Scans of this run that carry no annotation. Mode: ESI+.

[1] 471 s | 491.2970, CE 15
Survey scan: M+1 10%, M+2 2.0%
strong (>30%): 491.2978
medium (5-30%): 433.2393
weak (<5%): 89.0621 117.0560 145.1012 184.0732 267.8360 267.8643 269.2148 270.2782 346.1280 351.7627 462.8451 484.2845

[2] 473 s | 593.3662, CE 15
strong (>30%): 593.3676
medium (5-30%): 574.0046
weak (<5%): 283.0225 292.9964 336.9243 376.2523 398.2345 403.2429 434.1752 439.6642 544.3223 548.1784 565.3452 585.3309

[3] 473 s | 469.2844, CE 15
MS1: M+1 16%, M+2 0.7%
strong (>30%): 469.2833
medium (5-30%): 121.0675 346.1028 432.1776
weak (<5%): 153.0188 167.0801 192.9448 260.9996 310.2926 400.7913 443.6818 443.7593 449.2709 453.3423

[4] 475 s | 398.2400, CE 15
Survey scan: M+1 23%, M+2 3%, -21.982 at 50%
strong (>30%): 398.2394
weak (<5%): 71.0678 81.0320 86.0964 111.1005 124.9986 184.0719 204.7680 207.1928 264.2644 264.2711 299.2638 319.2023 363.9713

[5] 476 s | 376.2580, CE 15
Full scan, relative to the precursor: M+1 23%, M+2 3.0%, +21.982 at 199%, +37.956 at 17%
strong (>30%): 376.2562
medium (5-30%): 76.9356 107.0850 108.0484 184.0744 209.1291 218.1299 275.1744 280.7948 288.0401 292.1452 296.6975 297.3463 302.1841

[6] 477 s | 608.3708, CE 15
strong (>30%): 608.3700
weak (<5%): 147.1036 184.8885 262.9293 419.0444 475.2778 503.6563 521.2020 532.5302 533.1332 539.0768 539.7351 572.2672 578.8341

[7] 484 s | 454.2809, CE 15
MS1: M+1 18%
strong (>30%): 454.2810
weak (<5%): 134.1154 136.0243 140.0843 151.1101 213.1110 301.2577 334.2500 347.4231 350.8546 374.2023 441.0461 444.4680 450.8742

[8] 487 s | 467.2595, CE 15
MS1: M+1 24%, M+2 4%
strong (>30%): 467.2597
weak (<5%): 74.0393 124.9998 184.0733 297.1689 455.6839

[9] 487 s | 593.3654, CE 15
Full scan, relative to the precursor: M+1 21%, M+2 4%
strong (>30%): 593.3657
weak (<5%): 549.3357

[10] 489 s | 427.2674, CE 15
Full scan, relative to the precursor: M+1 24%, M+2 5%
strong (>30%): 228.7482 427.2634
medium (5-30%): 90.9737 107.0860 118.9228 203.1748 221.1560 257.1747 277.1461 303.6769 319.1346 364.6930 383.3011 393.1751

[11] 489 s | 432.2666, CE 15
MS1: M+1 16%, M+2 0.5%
strong (>30%): 432.2653
weak (<5%): 136.9320 153.0007 153.0200 167.0011 175.0076 184.0743 219.8265 228.0436 257.0941 267.7682 267.9756 331.1248 391.2397

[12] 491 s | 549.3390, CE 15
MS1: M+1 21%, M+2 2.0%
strong (>30%): 549.3397
weak (<5%): 549.6679 549.7757

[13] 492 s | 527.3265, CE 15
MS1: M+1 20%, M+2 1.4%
strong (>30%): 527.3267
weak (<5%): 527.3555

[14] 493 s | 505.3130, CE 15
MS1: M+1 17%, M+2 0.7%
strong (>30%): 505.3143
weak (<5%): 505.2867 505.5713 505.7023

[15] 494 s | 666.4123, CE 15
strong (>30%): 665.4395 666.4120
medium (5-30%): 666.4467
weak (<5%): 666.3741 666.7241 666.7414

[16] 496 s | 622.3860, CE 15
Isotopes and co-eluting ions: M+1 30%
strong (>30%): 622.3868
weak (<5%): 67.9264

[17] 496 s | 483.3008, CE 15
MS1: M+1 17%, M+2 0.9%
strong (>30%): 483.3016
weak (<5%): 89.0594 425.6722 440.7741 477.2853

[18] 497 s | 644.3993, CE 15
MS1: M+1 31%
strong (>30%): 644.3998

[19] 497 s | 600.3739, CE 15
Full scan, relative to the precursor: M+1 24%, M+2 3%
strong (>30%): 600.3738

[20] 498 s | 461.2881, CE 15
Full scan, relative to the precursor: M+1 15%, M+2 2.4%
strong (>30%): 461.2876
weak (<5%): 124.9993 362.9825

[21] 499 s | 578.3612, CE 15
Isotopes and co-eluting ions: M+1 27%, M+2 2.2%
strong (>30%): 578.3608
medium (5-30%): 578.6847
weak (<5%): 577.3813 577.3940 578.3943

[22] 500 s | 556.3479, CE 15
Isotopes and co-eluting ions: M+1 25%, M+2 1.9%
strong (>30%): 556.3481

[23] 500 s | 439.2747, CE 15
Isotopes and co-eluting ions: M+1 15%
strong (>30%): 439.2748
weak (<5%): 169.0985 175.1492 231.2042 276.2610 303.1530 311.1280 324.3267 366.0939 387.7743 389.1275 405.2408 406.3892

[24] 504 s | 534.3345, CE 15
strong (>30%): 534.3354
weak (<5%): 89.0591

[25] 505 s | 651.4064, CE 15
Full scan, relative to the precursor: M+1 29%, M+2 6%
strong (>30%): 651.4069
weak (<5%): 651.7339

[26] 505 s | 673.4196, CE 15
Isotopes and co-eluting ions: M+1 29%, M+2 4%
strong (>30%): 673.4194
weak (<5%): 651.4031

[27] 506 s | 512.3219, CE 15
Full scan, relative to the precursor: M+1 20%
strong (>30%): 512.3217
medium (5-30%): 457.2304
weak (<5%): 104.1074 311.2574

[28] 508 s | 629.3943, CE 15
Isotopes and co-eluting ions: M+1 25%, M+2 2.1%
strong (>30%): 629.3943

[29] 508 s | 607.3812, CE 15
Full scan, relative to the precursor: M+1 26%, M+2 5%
strong (>30%): 607.3810
weak (<5%): 607.7151

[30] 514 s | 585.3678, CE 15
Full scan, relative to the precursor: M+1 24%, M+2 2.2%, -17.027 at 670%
strong (>30%): 585.3683
weak (<5%): 584.0276 584.3626

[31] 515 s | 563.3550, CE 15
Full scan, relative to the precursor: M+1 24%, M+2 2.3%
strong (>30%): 563.3552
medium (5-30%): 507.2463
weak (<5%): 104.1071 508.2471

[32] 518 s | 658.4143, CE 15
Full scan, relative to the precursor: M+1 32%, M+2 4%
strong (>30%): 658.4142

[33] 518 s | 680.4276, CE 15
strong (>30%): 680.4281
weak (<5%): 542.3150

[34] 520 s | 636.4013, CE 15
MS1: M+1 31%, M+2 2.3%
strong (>30%): 636.4016
weak (<5%): 635.4305 636.4380 636.7250

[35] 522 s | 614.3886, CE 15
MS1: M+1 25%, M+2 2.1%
strong (>30%): 614.3888

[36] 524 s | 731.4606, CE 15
strong (>30%): 731.4617
weak (<5%): 184.0736

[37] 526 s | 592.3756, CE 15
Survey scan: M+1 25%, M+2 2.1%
strong (>30%): 592.3757
medium (5-30%): 592.6996
weak (<5%): 591.4070

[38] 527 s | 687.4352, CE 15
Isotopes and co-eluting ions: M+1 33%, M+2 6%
strong (>30%): 687.4353
weak (<5%): 686.0869 686.4294

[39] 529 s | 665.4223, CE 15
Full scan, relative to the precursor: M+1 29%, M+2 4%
strong (>30%): 665.4221

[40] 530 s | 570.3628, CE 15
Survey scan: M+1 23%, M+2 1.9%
strong (>30%): 570.3634
weak (<5%): 510.2638

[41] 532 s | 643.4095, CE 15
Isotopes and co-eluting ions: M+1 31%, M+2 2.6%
strong (>30%): 643.4091
weak (<5%): 642.0582 642.3915 642.4019

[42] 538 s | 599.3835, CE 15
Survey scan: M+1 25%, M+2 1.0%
strong (>30%): 599.3839
weak (<5%): 598.3687 599.8496

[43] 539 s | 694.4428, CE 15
strong (>30%): 694.4427
weak (<5%): 693.4667 694.0961 694.7708

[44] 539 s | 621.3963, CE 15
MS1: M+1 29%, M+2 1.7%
strong (>30%): 621.3964
weak (<5%): 620.3951 621.6262

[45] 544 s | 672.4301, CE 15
strong (>30%): 672.4305
weak (<5%): 671.4128 671.9201 672.5792

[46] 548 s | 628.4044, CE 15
strong (>30%): 628.4047
weak (<5%): 627.3915

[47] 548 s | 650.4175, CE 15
strong (>30%): 650.4173
weak (<5%): 650.6428 650.7335 650.7502 650.7869

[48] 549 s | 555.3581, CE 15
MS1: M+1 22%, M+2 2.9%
strong (>30%): 555.3582
weak (<5%): 534.3320 553.6852

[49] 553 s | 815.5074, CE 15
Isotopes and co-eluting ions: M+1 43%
strong (>30%): 815.5084
weak (<5%): 184.0734 729.3989

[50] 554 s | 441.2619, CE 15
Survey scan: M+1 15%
strong (>30%): 441.2614
medium (5-30%): 91.0547 103.0454 121.0669 213.1114 227.0544 234.0022 247.2059 271.1508 292.2357 359.2068 403.2317
weak (<5%): 224.0068 389.9350

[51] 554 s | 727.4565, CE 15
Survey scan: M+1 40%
strong (>30%): 727.4565
weak (<5%): 641.3473 642.3511

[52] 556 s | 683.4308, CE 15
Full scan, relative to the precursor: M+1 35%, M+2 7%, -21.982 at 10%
strong (>30%): 683.4302
weak (<5%): 597.3218

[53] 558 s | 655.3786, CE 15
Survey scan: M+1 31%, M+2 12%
strong (>30%): 655.3786
weak (<5%): 655.7450

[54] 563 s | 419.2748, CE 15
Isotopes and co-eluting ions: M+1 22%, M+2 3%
strong (>30%): 419.2747
weak (<5%): 293.1363

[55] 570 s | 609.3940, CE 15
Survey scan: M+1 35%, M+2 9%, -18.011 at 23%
strong (>30%): 609.3939
medium (5-30%): 509.2722
weak (<5%): 155.0687 171.0634 227.1252 243.1187 331.1723 469.2347 510.2739 523.2845

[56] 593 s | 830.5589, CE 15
strong (>30%): 647.4967 771.4888 830.5610
medium (5-30%): 146.9812 625.5125 648.5000 649.5078 772.4907
weak (<5%): 341.3038 487.2219 626.5196 649.4918 773.4909 773.5079

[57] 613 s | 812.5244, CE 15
strong (>30%): 184.0728
medium (5-30%): 86.0964 124.9992 651.3856 780.5443
weak (<5%): 519.3239 586.7134 632.8950 659.4197 665.4222 678.3537 728.9617 799.9003 811.0074

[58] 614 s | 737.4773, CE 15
strong (>30%): 89.0597 385.2253 453.0221 475.2873 491.2852 533.5789 587.3522 599.5040 606.8776 613.3793 666.2123 694.6890 711.8358 724.7836

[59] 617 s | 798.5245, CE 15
strong (>30%): 738.4537 739.4514 798.5243
medium (5-30%): 162.9555 184.0726 737.4454 739.4696 740.4540 796.5207
weak (<5%): 613.4515 615.4691 674.4346 740.4380 782.9017

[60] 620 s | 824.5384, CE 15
strong (>30%): 89.0592 577.8441 648.5605 765.4765 824.5494
medium (5-30%): 475.7820 489.3035 537.3394 539.3492 562.3514 765.0240 800.5989 802.5025 807.5026

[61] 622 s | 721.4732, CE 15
strong (>30%): 597.4828 598.4824 721.4740
medium (5-30%): 417.2507 499.9853 504.2939 523.3273 537.0046 539.7393 608.3777 669.6620 700.5967 707.4755 709.4423

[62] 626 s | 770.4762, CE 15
strong (>30%): 184.0736 758.5630 770.4817
medium (5-30%): 125.0005 527.5608 625.6305 697.4132 727.6441 727.6898 734.6395 745.6356 750.9543 760.9699 767.4923

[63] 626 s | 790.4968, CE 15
strong (>30%): 86.0965 184.0717 184.0787 457.2679 504.8077 547.3394 699.4537 712.8062 759.3649 776.3016 780.0882 780.5499 782.4971 790.4966

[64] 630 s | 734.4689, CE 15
strong (>30%): 89.0604 184.0716 418.0860 710.2211 726.9592 734.4591 734.4687
medium (5-30%): 401.7368 498.0342 567.8866 633.3113 710.0464 716.2037 720.7553

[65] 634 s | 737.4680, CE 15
strong (>30%): 228.8207 483.2812 499.6946 551.5372 619.3698 642.7106 688.5701 694.5791 703.4401 717.6360 722.8459 722.9656 726.7658 737.4600

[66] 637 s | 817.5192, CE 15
strong (>30%): 483.0468 780.5449 817.5196
medium (5-30%): 89.0582 184.0702 597.4809 635.4965 649.7451 709.2137 720.2800 738.2784 757.5110 787.6753 802.6729

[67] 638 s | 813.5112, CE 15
strong (>30%): 184.0734
medium (5-30%): 133.0832 262.9051 533.2625 723.7742 765.7111 787.4702 796.0973 799.8142 802.3402 802.6997 809.6495 812.0020 813.5117

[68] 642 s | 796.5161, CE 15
strong (>30%): 796.5126
medium (5-30%): 184.0702 184.0756 673.5068 737.4302 737.4493 738.4462 738.4593 739.4501 793.3029
weak (<5%): 186.1263 426.2570 739.4630 783.2533

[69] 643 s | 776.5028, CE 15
strong (>30%): 184.0728 416.2466 563.3335 581.0959 621.3893 685.5369 700.4362 706.4289 746.6589 760.7256 762.2671 762.7981 765.6518 772.9845

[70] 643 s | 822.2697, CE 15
strong (>30%): 763.4587 820.5073 822.2704
medium (5-30%): 578.6823 643.5432 673.9047 781.9940 807.0215 807.2571 807.2722 807.5178 811.7050 812.5002 820.6906

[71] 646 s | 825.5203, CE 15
strong (>30%): 825.5198
medium (5-30%): 491.3046 507.5962 555.8242 743.4487 797.5037 799.1827 802.9751 807.1924 811.0172 813.9036 814.3153 815.3238 817.3272

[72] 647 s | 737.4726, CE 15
strong (>30%): 89.0591 351.2216 443.0710 461.2617 597.4616 618.3740 633.5964 653.4223 682.8128 695.7588 728.7148 735.4526 735.9648 737.4686

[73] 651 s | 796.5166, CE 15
strong (>30%): 796.5121
medium (5-30%): 184.0703 184.0757 673.5107 683.6674 737.4371 737.4503 739.4514 752.4761 754.8987 772.9305 774.3335 775.4872 787.4875

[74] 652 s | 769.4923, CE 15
strong (>30%): 184.0732 521.9366 769.4886
medium (5-30%): 89.0619 464.4753 635.4001 677.0913 691.4236 701.9453 741.4749 742.7878 755.8615 760.9742 762.1532

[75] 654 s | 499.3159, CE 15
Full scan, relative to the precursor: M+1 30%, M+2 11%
strong (>30%): 499.3152
medium (5-30%): 83.9877 103.9020 149.0957 202.8698 208.8938 253.9691 314.0464 367.7671 380.0717 409.4584 433.1355 467.2291 491.0305

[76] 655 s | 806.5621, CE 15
strong (>30%): 623.4993 777.4962 806.5625
medium (5-30%): 146.9837 184.0719 601.5194 617.5280 624.4914 625.5076 626.5815 747.4811 747.4997 748.4883 782.5254

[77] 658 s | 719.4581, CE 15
strong (>30%): 513.9897 548.8244 573.3415 635.3657 664.7839 693.6761 695.6308 703.4748 707.2624 708.8473 709.0275 709.7142 713.4526 713.9653

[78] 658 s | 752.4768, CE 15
strong (>30%): 193.1339 296.7057 460.7732 555.3471 566.8276 577.6881 620.3904 685.4483 699.5123 716.7079 727.0911 743.4445 750.9669 752.4713

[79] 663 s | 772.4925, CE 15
strong (>30%): 184.0737 472.2905 546.4761 583.7846 741.4631 756.4863 757.4917 758.8145 761.4805 772.4813
medium (5-30%): 478.9747 517.6788 543.8431 609.0997

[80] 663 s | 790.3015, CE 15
strong (>30%): 59.0508 89.0605 184.0742 487.4900 614.1688 724.2674 770.8015 772.8046 776.4821 779.5070 782.9902 788.6869 788.7469 790.3035

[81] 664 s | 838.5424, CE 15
strong (>30%): 184.0710 656.4091 698.1312 715.9520 784.7278 791.0871 811.0557 816.1565 816.2301 822.5170 823.0920 826.8401 827.3555 831.7471

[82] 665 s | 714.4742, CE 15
strong (>30%): 303.9974 500.3208 525.8401 526.5093 558.8266 592.3674 597.4119 634.2403 665.4209 680.4156 689.1823 702.8632 703.4308 703.8306

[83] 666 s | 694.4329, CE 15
strong (>30%): 694.4399
medium (5-30%): 517.3147 522.0580 600.5530 625.1372 628.9995 650.6693 657.7176 662.0123 666.0438 679.1934 682.9111 684.2818 692.9109

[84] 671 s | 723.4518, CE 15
strong (>30%): 79.0549 475.2925 542.4849 543.4896 580.6011 686.9212 723.4519
medium (5-30%): 600.3747 659.8853 666.4808 677.4165 678.9423 680.9694 711.6483

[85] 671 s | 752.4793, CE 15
strong (>30%): 155.1402 173.0953 441.2972 441.7652 478.8859 574.0105 703.7628 724.2360 740.6760 743.1369 749.0859 749.7259 752.4698 752.4854

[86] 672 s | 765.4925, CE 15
strong (>30%): 184.0730 519.2902 547.5841 552.8610 596.6927 614.6835 628.6556 640.7352 660.2805 686.2322 697.8571 736.9065 741.4815 752.2690

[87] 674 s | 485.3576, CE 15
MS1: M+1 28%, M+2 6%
strong (>30%): 485.3596
weak (<5%): 98.8895 127.0897 151.9270 160.9773 177.1660 178.0852 212.7921 267.0854 293.8466 293.8554 330.7451 343.9622 365.9973

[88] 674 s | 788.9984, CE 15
strong (>30%): 184.0731
medium (5-30%): 465.8852 519.3132 603.1431 641.4109 681.6190 749.9541 761.0914 761.6282 766.1822 777.0742 777.4855 778.7136 788.9970

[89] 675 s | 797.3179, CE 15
strong (>30%): 184.0708 437.6512 549.0729 550.3309 583.1201 714.5295 722.7574 737.4402 763.9615 767.7021 780.1431 790.6117 792.7736 793.9496

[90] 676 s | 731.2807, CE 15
strong (>30%): 89.0591 184.0760 425.9263 514.3099 616.1794 621.3875 691.1993 709.1089 719.2657 721.4415 724.2469 725.2852 728.4088 731.2843

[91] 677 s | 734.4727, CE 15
strong (>30%): 164.1082 414.0981 520.3281 524.0322 563.3378 572.5500 575.1934 604.3665 652.2664 703.8307 709.4434 720.8433 728.9991 734.4656

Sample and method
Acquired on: Waters SYNAPT G2-S
